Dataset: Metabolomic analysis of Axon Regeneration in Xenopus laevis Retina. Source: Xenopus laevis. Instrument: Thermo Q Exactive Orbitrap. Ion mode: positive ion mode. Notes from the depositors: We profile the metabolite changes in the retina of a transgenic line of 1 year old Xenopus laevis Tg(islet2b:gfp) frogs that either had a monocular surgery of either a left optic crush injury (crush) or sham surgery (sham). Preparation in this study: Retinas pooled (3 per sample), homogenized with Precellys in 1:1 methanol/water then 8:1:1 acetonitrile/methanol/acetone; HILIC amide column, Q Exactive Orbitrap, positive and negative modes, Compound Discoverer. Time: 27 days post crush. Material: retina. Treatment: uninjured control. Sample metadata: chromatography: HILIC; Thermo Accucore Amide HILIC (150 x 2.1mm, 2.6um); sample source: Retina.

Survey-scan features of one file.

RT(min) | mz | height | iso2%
2.38 | 200.237 | 2.4e5 | -
2.38 | 206.102 | 2.4e5 | -
2.38 | 633.296 | 2.4e5 | -
2.38 | 174.185 | 2.4e5 | -
2.38 | 90.092 | 2.4e5 | -
2.38 | 719.351 | 2.4e5 | -
2.38 | 729.416 | 2.4e5 | -
2.38 | 400.304 | 2.4e5 | -
2.38 | 82.053 | 2.3e5 | -
2.38 | 121.016 | 2.3e5 | -
2.38 | 462.296 | 2.3e5 | -
2.38 | 700.418 | 2.3e5 | -
2.38 | 202.180 | 2.2e5 | -
2.38 | 786.474 | 2.2e5 | -
2.38 | 659.351 | 2.1e5 | -
2.38 | 340.393 | 2.1e5 | -
2.38 | 625.390 | 2.1e5 | -
2.38 | 354.284 | 2.0e5 | -
2.38 | 615.325 | 2.0e5 | -
2.38 | 130.086 | 2.0e5 | -
2.38 | 188.164 | 1.9e5 | -
2.38 | 669.416 | 1.9e5 | -
2.38 | 91.054 | 1.9e5 | -
2.38 | 407.048 | 1.9e5 | -
2.38 | 340.356 | 1.9e5 | -
2.38 | 252.143 | 1.9e5 | -
2.38 | 529.269 | 1.9e5 | -
2.38 | 286.309 | 1.8e5 | -
2.38 | 291.215 | 1.8e5 | -
2.38 | 97.040 | 1.8e5 | -
2.38 | 474.290 | 1.8e5 | -
2.38 | 316.320 | 1.8e5 | -
2.38 | 230.247 | 1.8e5 | -
2.38 | 136.112 | 1.8e5 | -
2.38 | 796.538 | 1.7e5 | -
2.38 | 441.175 | 1.7e5 | -
2.38 | 557.177 | 1.7e5 | -
2.38 | 212.200 | 1.7e5 | -
2.38 | 162.127 | 1.7e5 | -
2.38 | 373.218 | 1.7e5 | -
2.38 | 525.286 | 1.7e5 | -
2.38 | 280.190 | 1.7e5 | -
2.38 | 272.257 | 1.6e5 | -
2.38 | 99.055 | 1.6e5 | -
2.38 | 703.376 | 1.6e5 | -
2.38 | 106.086 | 1.6e5 | -
2.38 | 336.309 | 1.6e5 | -
2.38 | 334.286 | 1.6e5 | -
2.38 | 240.268 | 1.5e5 | -
2.38 | 417.207 | 1.5e5 | -
2.38 | 361.145 | 1.5e5 | -
2.38 | 283.174 | 1.5e5 | -
2.44 | 87.092 | 4.4e5 | -
2.44 | 87.698 | 2.2e5 | -
2.44 | 87.700 | 1.5e5 | -
2.45 | 372.258 | 5.8e5 | -
2.45 | 416.284 | 3.7e5 | -
2.45 | 699.425 | 2.3e5 | -
2.45 | 560.414 | 1.9e5 | -
2.45 | 460.310 | 1.8e5 | -
2.45 | 329.235 | 1.6e5 | -
2.63 | 87.092 | 1.7e6 | -
2.63 | 103.095 | 1.3e6 | -
2.63 | 121.016 | 7.2e5 | -
2.63 | 101.108 | 6.9e5 | -
2.63 | 115.123 | 6.2e5 | -
2.63 | 602.235 | 2.3e5 | -
2.63 | 604.439 | 2.1e5 | -
2.63 | 468.388 | 1.8e5 | -
2.65 | 493.312 | 2.2e6 | -
2.65 | 119.118 | 2.2e6 | -
2.65 | 277.104 | 2.2e6 | -
2.65 | 444.330 | 2.2e6 | -
2.65 | 251.184 | 2.2e6 | -
2.65 | 160.133 | 2.1e6 | -
2.65 | 312.361 | 2.1e6 | -
2.65 | 123.079 | 2.1e6 | -
2.65 | 270.314 | 2.1e6 | -
2.65 | 233.078 | 2.1e6 | -
2.65 | 239.148 | 2.0e6 | -
2.65 | 299.305 | 2.0e6 | -
2.65 | 597.338 | 2.0e6 | -
2.65 | 437.234 | 2.0e6 | -
2.65 | 453.208 | 2.0e6 | -
2.65 | 255.156 | 2.0e6 | -
2.65 | 387.086 | 2.0e6 | -
2.65 | 330.314 | 2.0e6 | -
2.65 | 285.327 | 1.9e6 | -
2.65 | 268.211 | 1.9e6 | -
2.65 | 641.364 | 1.9e6 | -
2.65 | 158.153 | 1.9e6 | -
2.65 | 520.331 | 1.9e6 | -
2.65 | 631.299 | 1.8e6 | -
2.65 | 91.054 | 1.8e6 | -
2.65 | 173.078 | 1.8e6 | -
2.65 | 478.291 | 1.8e6 | 27
2.65 | 250.200 | 1.8e6 | -
2.65 | 146.980 | 1.7e6 | -
2.65 | 374.340 | 1.7e6 | -
2.65 | 472.362 | 1.7e6 | -
